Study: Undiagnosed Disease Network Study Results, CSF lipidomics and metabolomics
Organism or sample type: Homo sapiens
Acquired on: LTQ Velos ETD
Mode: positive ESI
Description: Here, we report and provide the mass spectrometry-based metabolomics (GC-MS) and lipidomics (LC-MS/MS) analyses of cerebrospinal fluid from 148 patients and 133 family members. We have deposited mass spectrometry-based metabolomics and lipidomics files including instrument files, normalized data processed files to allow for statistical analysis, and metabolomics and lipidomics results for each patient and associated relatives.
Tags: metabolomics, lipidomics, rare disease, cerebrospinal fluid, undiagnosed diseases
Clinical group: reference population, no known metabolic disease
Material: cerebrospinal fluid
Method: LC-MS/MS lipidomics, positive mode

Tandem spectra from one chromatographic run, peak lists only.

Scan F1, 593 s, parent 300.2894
#ProductMz|intensity
72.0816|336
255.2438|999
283.1137|31

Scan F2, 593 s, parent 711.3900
#ProductMz|intensity
121.0310|50
144.0444|45
158.0007|40
172.7921|40
272.7523|41
274.2618|39
282.7375|38
286.8764|42
294.8526|39
312.7296|41
369.1826|999
389.6871|42
447.1693|311
585.8161|44
603.3418|39
621.3113|53
651.8585|47
653.3421|95

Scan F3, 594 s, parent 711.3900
#ProductMz|intensity
369.2574|144
468.4974|53
560.4987|30
576.3673|45
581.3634|31
597.2914|54
608.3000|60
609.2036|53
627.2787|47
635.4982|30
651.3758|133
652.3253|74
653.3774|999
667.2209|35
675.5258|32
693.3615|88
694.3472|75

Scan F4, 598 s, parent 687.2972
#ProductMz|intensity
198.9923|187
331.0862|235
387.1490|663
519.1099|135
575.1729|785
631.2356|999
687.2982|230

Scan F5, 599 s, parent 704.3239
#ProductMz|intensity
561.4186|69
569.0567|58
648.3412|88
687.2665|999
695.3204|569
696.0955|193

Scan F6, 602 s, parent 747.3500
#ProductMz|intensity
255.1281|50
333.1391|42
357.2305|43
487.4514|44
506.2619|77
535.2026|52
547.3397|142
577.2397|46
579.3015|42
589.0125|44
617.2736|134
618.4020|54
631.5207|77
635.0342|78
644.0533|58
646.6028|50
659.3442|57
661.9968|158
662.9037|73
664.5717|49
670.8094|51
684.1838|93
686.4983|94
687.3441|586
688.3821|302
689.3029|999
703.3885|97
711.3276|160
712.3483|57
728.9092|93
729.6047|532
730.5004|276
731.2604|53
738.9285|250
739.5613|99
743.7104|69

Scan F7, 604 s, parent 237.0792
#ProductMz|intensity
95.1220|35
104.1255|364
123.0949|104
125.0555|46
135.0099|33
149.1571|31
159.1551|37
163.2073|30
175.1547|53
177.1883|79
179.1949|140
181.2095|51
191.2072|99
195.1754|72
196.0370|38
201.1665|110
219.1390|999

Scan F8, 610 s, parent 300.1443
#ProductMz|intensity
168.1056|42
237.1299|56
240.1843|56
241.0339|47
245.1118|32
254.1814|152
255.3218|165
258.1586|40
259.0533|60
264.1272|34
272.1982|43
282.2762|503
283.1947|999

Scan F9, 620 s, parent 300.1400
#ProductMz|intensity
81.0311|58
100.1172|58
155.0911|34
172.1887|30
173.1991|43
203.1509|34
212.1998|45
213.1208|44
214.1685|33
237.2421|65
240.0601|163
241.0666|114
245.1372|55
255.2281|220
257.0933|48
258.2229|73
264.0632|38
265.2209|76
268.2303|86
272.3286|49
282.2283|453
283.2484|999
285.2573|36

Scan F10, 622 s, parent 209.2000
#ProductMz|intensity
113.0768|42
135.0890|35
139.1366|165
148.9904|539
151.0810|89
153.1647|77
163.1243|92
166.1559|37
167.0787|376
177.1520|38
181.1985|38
191.0623|999

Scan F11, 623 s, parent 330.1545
#ProductMz|intensity
75.0794|41
157.0595|40
167.0794|36
169.1002|62
186.1665|162
187.0868|79
201.1683|43
207.2007|248
209.0902|42
227.0672|31
244.9986|68
253.1554|118
255.1420|42
256.2352|111
267.1094|60
268.3023|113
269.2307|58
270.3078|369
271.2079|52
272.1680|106
274.1379|52
281.2488|32
285.1584|61
294.1065|44
295.1368|123
302.1693|50
312.2715|390
313.1698|999
313.7805|31

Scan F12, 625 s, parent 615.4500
#ProductMz|intensity
480.8949|50
597.4088|33
598.4728|56
607.0403|999
615.4445|619

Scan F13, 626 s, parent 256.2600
#ProductMz|intensity
113.0917|31
124.1147|40
135.0603|62
137.0845|141
143.1350|45
149.1375|52
158.1394|61
166.8827|128
168.1174|150
181.1028|35
182.1599|38
182.9504|39
184.0931|37
195.9763|132
197.0360|131
197.9887|70
200.0802|59
210.0675|169
215.9246|45
220.0575|191
221.1587|86
238.1779|933
239.1747|999
240.1495|33

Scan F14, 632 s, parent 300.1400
#ProductMz|intensity
175.1164|33
193.2499|33
194.1971|38
211.1839|41
225.1412|30
237.1165|30
240.0768|163
242.1752|33
255.2264|74
255.9078|36
257.0892|52
258.1832|36
259.1578|35
264.1554|39
282.0908|249
283.2170|999

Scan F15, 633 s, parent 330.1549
#ProductMz|intensity
122.9837|32
146.1748|36
167.1123|38
169.0975|55
186.2337|227
188.1419|47
191.1156|47
201.2046|33
202.1482|33
207.1754|272
211.1257|39
237.0363|37
245.0391|40
255.1154|70
256.2871|52
258.2393|49
262.2433|59
267.2281|99
270.3327|371
271.2036|123
272.2865|104
273.0542|81
274.3353|36
283.2282|36
285.1055|85
288.3010|56
293.1681|30
294.0346|89
295.2781|174
312.2895|780
313.1431|999

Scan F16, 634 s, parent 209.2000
#ProductMz|intensity
111.1192|40
121.1307|42
135.0900|36
149.0252|551
153.1467|95
163.1925|90
166.9942|384
177.0688|79
181.1266|59
182.1654|234
191.1168|999

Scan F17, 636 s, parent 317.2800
#ProductMz|intensity
109.1472|45
121.0480|71
123.1408|79
131.1318|34
149.0553|149
157.1197|44
159.1546|55
163.1346|78
169.1489|32
177.1883|60
183.2008|89
189.1332|118
191.1505|73
193.1525|51
201.1929|36
207.1687|61
219.2036|57
233.1061|51
241.1409|43
243.2597|56
247.1570|66
257.1631|179
258.8860|185
261.1952|53
269.8476|33
271.2137|87
273.0456|59
275.2234|111
281.1646|113
282.1163|46
285.2083|96
289.1922|145
297.9974|36
299.1834|999
300.1008|211
301.0848|66

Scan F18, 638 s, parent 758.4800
#ProductMz|intensity
219.2281|88
281.1591|127
282.1431|75
299.1699|83
340.9786|98
374.2057|257
429.0565|152
429.9667|93
503.1427|341
504.1263|101
505.2094|999
546.5141|66
567.2433|63
568.1042|85
599.5029|112
671.5933|78
673.0422|256
674.2005|129
682.2003|61
685.4307|63
687.2896|57
695.5233|84
698.3542|142
699.2140|155
700.2033|209
701.1953|209
702.4059|128
714.0936|62
715.0402|61
722.2941|111
723.4005|160
726.5780|97
727.9782|69
740.2579|339
741.4351|562
749.7494|75

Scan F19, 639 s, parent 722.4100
#ProductMz|intensity
213.0653|15
532.2368|457
533.2501|59
705.4831|32
722.4173|999

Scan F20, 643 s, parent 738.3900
#ProductMz|intensity
229.0910|30
302.2036|43
467.3094|39
493.4373|113
520.3727|72
521.4536|55
525.0385|31
548.2999|999
549.1983|104
605.6515|41
651.7855|40
652.8280|94
653.6929|83
655.5397|43
663.3651|34
678.6206|130
680.2758|159
681.4858|33
694.4778|61
695.3128|79
700.1765|82
702.6918|61
703.5162|66
719.9653|92
720.6191|60
721.5262|87
730.7115|34
732.5891|31

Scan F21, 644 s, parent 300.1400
#ProductMz|intensity
123.1619|37
212.2688|35
218.1656|31
225.2411|38
226.0545|52
240.1734|73
241.1515|63
242.2290|60
255.3080|35
267.1824|51
282.2173|427
283.1906|999

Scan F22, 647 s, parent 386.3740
#ProductMz|intensity
180.9975|32
183.0825|54
199.1961|35
227.2864|33
251.2682|44
255.1648|95
256.1203|56
269.0105|30
280.2913|36
281.3502|33
283.1527|56
298.1734|84
299.1365|38
310.3625|47
311.3494|75
326.0222|164
327.1920|137
328.1552|85
329.1688|32
331.2806|101
341.2286|93
342.2350|43
345.1318|43
350.0811|78
351.2902|131
368.2404|228
369.1883|999
370.1836|56
377.7177|32
378.3522|31

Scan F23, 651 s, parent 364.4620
#ProductMz|intensity
155.1043|999
203.1540|41
277.2276|37
303.1917|32
304.2189|32
329.1727|51
346.1591|115
347.2309|186

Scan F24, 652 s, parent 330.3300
#ProductMz|intensity
186.0877|31
311.3523|100
312.3489|999
313.3351|735

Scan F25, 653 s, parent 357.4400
#ProductMz|intensity
356.2914|8
356.3521|14
356.4332|123
357.1474|109
357.3043|5
357.3465|7
357.3601|7
357.4388|999

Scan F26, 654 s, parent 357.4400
#ProductMz|intensity
109.0162|53
113.0852|139
123.1359|63
137.0743|74
169.1313|60
171.1356|64
197.1737|70
209.1382|95
225.1716|61
227.2095|95
245.1483|54
253.2747|67
255.2753|152
265.1754|286
269.1831|131
273.1867|54
279.2323|87
283.2165|279
295.2042|69
297.2597|154
299.0663|115
310.3413|148
311.3374|633
315.3235|136
321.2983|185
322.1930|79
325.2909|121
339.2543|999
340.3791|212

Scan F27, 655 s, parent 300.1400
#ProductMz|intensity
95.0519|49
168.1505|71
212.0796|68
240.2624|54
242.2367|35
254.1918|82
255.0802|43
256.1569|40
258.2497|36
263.0326|50
265.7945|38
267.2310|49
282.1864|387
283.1161|999

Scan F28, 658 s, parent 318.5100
#ProductMz|intensity
94.1244|206
108.1222|148
110.0648|167
111.1343|999
238.8828|94

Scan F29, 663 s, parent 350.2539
#ProductMz|intensity
115.0936|142
117.0729|35
133.1042|71
135.0836|36
143.0886|148
171.1199|999
218.1570|75
350.2542|85

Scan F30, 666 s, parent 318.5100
#ProductMz|intensity
95.1226|999
99.1196|78
104.1169|108
106.1229|94
109.1399|56
140.1388|81
143.1648|280
149.1735|70
153.0117|45
157.0640|142
169.0116|57
185.1697|77
206.1905|73
224.1519|59
276.0177|41
278.1134|67
300.2595|274
301.1100|124
301.7372|48

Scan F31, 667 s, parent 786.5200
#ProductMz|intensity
311.3502|55
357.2368|37
374.1335|76
391.8786|43
427.8727|38
468.1780|62
501.4812|40
502.3143|46
532.5533|33
533.2660|262
542.5228|39
556.4030|35
568.2745|50
605.3635|37
626.8428|35
629.4793|64
630.4720|61
658.4501|46
674.5029|41
685.2341|65
701.0493|199
703.9745|34
710.3976|40
723.7205|36
726.1326|40
726.7982|63
727.5735|60
728.3626|220
729.2297|65
742.9095|46
744.4055|35
748.1342|46
755.5906|84
768.4365|186
769.5464|254
786.5272|999

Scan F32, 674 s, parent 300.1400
#ProductMz|intensity
173.1670|64
215.0109|31
219.2764|53
222.1187|39
226.1075|56
240.2573|58
241.1386|87
243.1209|42
254.2331|57
257.2620|60
265.1886|75
282.2920|510
283.0976|999
283.8676|45

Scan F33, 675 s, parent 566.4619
#ProductMz|intensity
311.2863|207
548.7941|114
549.4223|999

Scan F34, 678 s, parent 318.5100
#ProductMz|intensity
96.0992|217
99.1136|350
124.0970|147
151.0942|168
156.1480|213
157.0891|286
161.1924|99
168.1135|158
169.1793|202
191.2410|531
220.2764|178
243.2564|142
250.2654|177
254.2979|136
255.2499|126
259.0764|125
261.0976|128
271.7056|252
272.7445|124
283.2923|277
300.1410|317
301.1438|999

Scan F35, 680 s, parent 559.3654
#ProductMz|intensity
251.2112|45
281.1226|37
313.2484|78
353.3697|38
371.2012|113
401.1805|39
405.2949|119
415.2472|50
427.2490|56
429.1664|73
447.3972|94
470.5654|50
473.2860|39
474.5236|113
481.4494|44
483.3868|70
485.0976|84
490.6588|38
497.3369|47
499.1528|235
501.3844|161
502.6887|56
503.3375|976
513.3545|51
515.1071|91
516.5560|88
517.2363|48
523.0954|72
523.9183|106
524.5724|46
529.4117|57
531.4747|41
540.5451|164
541.4283|999
542.4825|546
550.1461|42

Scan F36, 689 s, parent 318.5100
#ProductMz|intensity
90.1067|60
94.1141|120
99.0217|269
109.0846|111
110.1465|187
111.1430|622
112.8722|77
115.1382|107
150.1547|61
157.0309|441
165.2090|57
187.1637|86
203.2062|68
203.9175|66
204.9949|61
214.2670|61
218.2173|64
221.1078|70
242.0180|61
259.1100|56
283.1302|91
290.2426|100
300.2911|316
301.1879|999

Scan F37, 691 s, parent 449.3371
#ProductMz|intensity
141.0473|312
143.1350|66
181.1855|53
206.9580|999
211.1422|69
225.0860|376
228.1856|54
241.7664|62
277.2151|67
290.0295|107
291.1680|250
303.3403|54
305.7231|112
307.1886|141
308.2474|72
319.2819|141
321.1783|50
337.1652|907
355.2269|73
361.2705|66
364.6651|83
367.2155|55
375.2781|62
382.2658|51
387.3255|77
389.1536|232
390.1300|102
391.1194|328
391.9407|63
393.2265|108
403.3334|66
408.2335|62
413.0834|215
421.3250|137
431.4223|927
432.3592|147

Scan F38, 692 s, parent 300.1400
#ProductMz|intensity
129.0980|16
168.0261|15
170.1974|16
211.9775|18
214.1049|21
221.1808|13
226.1538|13
228.9961|13
238.0738|16
239.1494|19
241.8596|19
243.0858|21
244.1676|14
254.0530|33
257.1835|17
264.2892|29
265.1459|48
268.1484|16
269.1630|14
282.2306|129
283.1101|411
300.1385|999

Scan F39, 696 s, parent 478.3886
#ProductMz|intensity
97.0641|35
99.0438|37
113.0596|42
128.9537|31
167.9938|84
210.9908|239
211.9701|999
341.3052|121
342.3083|87
368.2810|55
368.9219|32

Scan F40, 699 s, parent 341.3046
#ProductMz|intensity
81.1099|129
83.1077|79
95.1164|189
97.1362|178
99.1197|18
103.0638|16
109.1262|168
111.1264|110
123.1164|132
125.1419|33
137.1416|88
151.1638|43
153.1246|16
165.1910|31
179.1713|17
193.1867|20
249.2462|68
267.2792|263
285.3101|520
323.3080|16
341.3002|999
